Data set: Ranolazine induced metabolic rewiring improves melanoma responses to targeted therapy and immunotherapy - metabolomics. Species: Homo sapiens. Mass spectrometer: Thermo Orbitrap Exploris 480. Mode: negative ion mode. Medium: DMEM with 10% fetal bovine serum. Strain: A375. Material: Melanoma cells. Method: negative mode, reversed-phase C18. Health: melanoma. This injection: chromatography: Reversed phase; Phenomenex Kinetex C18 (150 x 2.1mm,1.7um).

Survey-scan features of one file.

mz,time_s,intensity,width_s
171.067,153,2.6e5,1
145.051,153,1.0e5,6
201.957,153,9.3e4,5
169.051,153,7.4e4,2
160.911,153,6.5e4,4
437.291,153,5.0e5,2
564.344,153,4.7e5,4
413.247,153,2.9e5,2
239.060,153,1.7e5,2
423.275,153,1.5e5,1
430.215,153,1.2e5,5
793.502,153,1.2e5,4
563.248,153,1.1e5,3
611.329,153,1.1e5,4
223.028,153,9.9e4,1
612.386,153,9.6e4,6
251.202,153,9.5e4,2
551.363,153,8.3e4,14
387.275,153,8.1e4,2
287.994,153,7.0e4,5
784.513,153,6.1e4,3
99.728,153,5.3e4,3
441.263,153,3.9e5,4
227.401,153,3.7e5,3
397.254,153,3.2e5,14
194.049,153,2.8e5,3
704.569,153,1.6e5,19
721.501,153,1.6e5,3
426.187,153,8.9e4,5
330.292,153,7.0e4,12
419.151,153,6.8e4,6
243.124,153,6.3e4,2
455.268,153,6.0e4,2
539.326,153,6.0e4,11
297.244,153,6.2e5,3
587.339,153,4.8e5,4
515.432,153,2.7e5,1
613.560,153,2.0e5,5
585.529,153,1.7e5,3
627.539,153,1.5e5,2
715.511,153,1.4e5,6
399.252,153,1.2e5,8
534.354,153,1.1e5,4
789.527,153,1.1e5,2
103.004,153,1.1e5,5
187.061,153,9.1e4,14
585.511,153,9.0e4,1
168.034,153,8.3e4,2
923.566,153,7.7e4,4
259.119,153,5.6e4,2
515.282,153,5.3e4,5
543.482,154,5.1e5,2
233.103,154,2.0e5,2
705.471,154,1.9e5,4
819.518,154,1.8e5,3
285.244,154,1.7e5,2
688.492,154,1.4e5,4
679.455,154,1.2e5,2
461.203,154,1.1e5,2
383.317,154,1.0e5,2
585.362,154,9.8e4,3
736.492,154,8.1e4,7
752.524,154,8.0e4,5
688.582,154,7.3e4,10
612.331,154,7.1e4,2
229.108,154,6.7e4,11
201.113,154,6.3e4,8
199.098,154,6.2e4,6
461.349,154,6.1e4,4
512.290,154,5.5e4,4
125.900,154,6.4e4,12
442.266,154,5.8e4,6
487.268,154,5.6e4,5
339.290,154,3.4e5,2
513.355,154,6.3e4,4
538.388,154,6.1e4,4
199.134,154,5.6e4,6
187.098,154,1.4e5,5
389.331,154,1.2e5,8
185.082,154,6.0e4,9
115.051,154,5.5e4,7
87.009,155,4.1e5,28
75.009,155,1.1e5,14
419.329,155,8.5e4,9
766.531,155,7.5e4,10
102.957,155,5.3e4,6
495.318,155,5.2e4,3
285.083,155,5.1e4,10
281.249,155,5.1e4,2
127.040,155,6.2e4,12
744.491,155,1.3e5,8
101.062,155,1.2e5,2
431.301,155,1.1e5,2
669.299,155,9.3e4,8
443.301,155,7.2e4,4
758.498,155,6.9e4,7
590.268,155,6.6e4,2
580.362,155,6.4e4,2
561.438,155,5.5e4,2
823.550,155,1.6e5,2
97.328,155,1.4e5,7
185.118,155,8.5e4,5
607.513,155,8.1e4,1
454.258,155,7.7e4,1
459.333,155,7.2e4,2
367.272,155,7.0e4,4
101.173,155,6.7e4,2
706.474,155,6.7e4,3
399.275,155,5.1e4,2
155.002,156,2.9e5,17
277.217,156,2.3e5,2
413.291,156,1.3e5,2
173.082,156,8.7e4,10
255.088,156,6.2e4,8
273.134,156,5.1e4,6
251.202,156,1.3e5,1
478.302,156,7.5e4,2
869.555,156,2.0e5,6
219.087,156,9.9e4,2
821.518,157,6.2e5,5
171.103,157,2.9e5,2
843.539,157,1.1e5,4
160.936,157,7.1e4,16
405.286,157,6.1e4,8
657.529,157,3.9e5,2
355.285,157,1.5e5,2
363.210,157,1.4e5,1
243.087,157,5.4e4,4
849.540,157,2.4e5,5
283.228,157,7.9e4,2
487.401,157,7.2e4,5
569.497,157,6.8e4,2
801.625,157,5.5e4,1
700.501,157,5.0e4,2
239.202,157,2.2e5,2
194.049,157,1.5e5,3
481.302,157,6.7e4,12
375.309,157,6.1e4,4
487.419,157,5.9e4,5
419.320,157,5.7e4,3
94.171,157,5.6e4,6
179.056,157,5.6e4,6
586.532,157,5.5e4,6
99.926,158,1.7e5,3
137.892,158,9.5e4,5
387.275,158,5.7e4,3
390.329,158,5.6e4,5
299.259,158,2.3e5,2
442.266,158,6.7e4,4
257.140,158,5.8e4,8
98.395,158,2.9e5,3
372.294,158,6.3e4,6
433.317,158,5.3e4,2
563.249,158,5.3e4,3
118.970,158,5.3e4,2
84.028,159,6.8e4,5
85.030,159,5.7e4,7
116.926,159,2.1e5,4
569.329,159,1.3e5,1
126.965,159,8.9e4,10
98.025,159,8.9e4,4
259.119,159,6.9e4,5
269.212,159,6.7e4,3
580.361,159,5.4e4,2
98.507,159,2.6e5,2
106.041,160,3.1e5,1
285.244,160,8.1e4,2
273.098,160,6.4e4,1
135.971,160,8.1e4,7
243.087,160,5.7e4,2
393.313,160,5.5e4,4
98.618,161,5.0e5,1
78.919,161,1.0e5,11
160.937,161,6.9e4,12
201.957,161,6.8e4,5
140.986,161,9.8e4,5
111.000,161,6.3e4,4
393.286,161,5.1e4,2
135.945,161,2.4e5,11
699.497,161,1.9e5,5
154.966,161,1.9e5,11
731.487,161,1.5e5,10
388.299,161,1.2e5,1
266.151,161,1.0e5,7
619.435,161,7.8e4,1
351.231,161,6.5e5,2
248.080,161,1.5e5,6
743.523,161,7.6e4,4
797.524,161,5.7e4,3
118.933,162,3.5e5,16
291.200,162,8.4e4,2
99.926,162,1.6e5,8
557.497,162,6.7e5,2
221.390,162,4.8e5,4
886.597,162,4.2e5,2
221.640,162,2.5e5,4
165.019,162,2.0e5,20
886.480,162,1.9e5,4
339.209,163,3.1e5,2
94.981,163,2.7e5,17
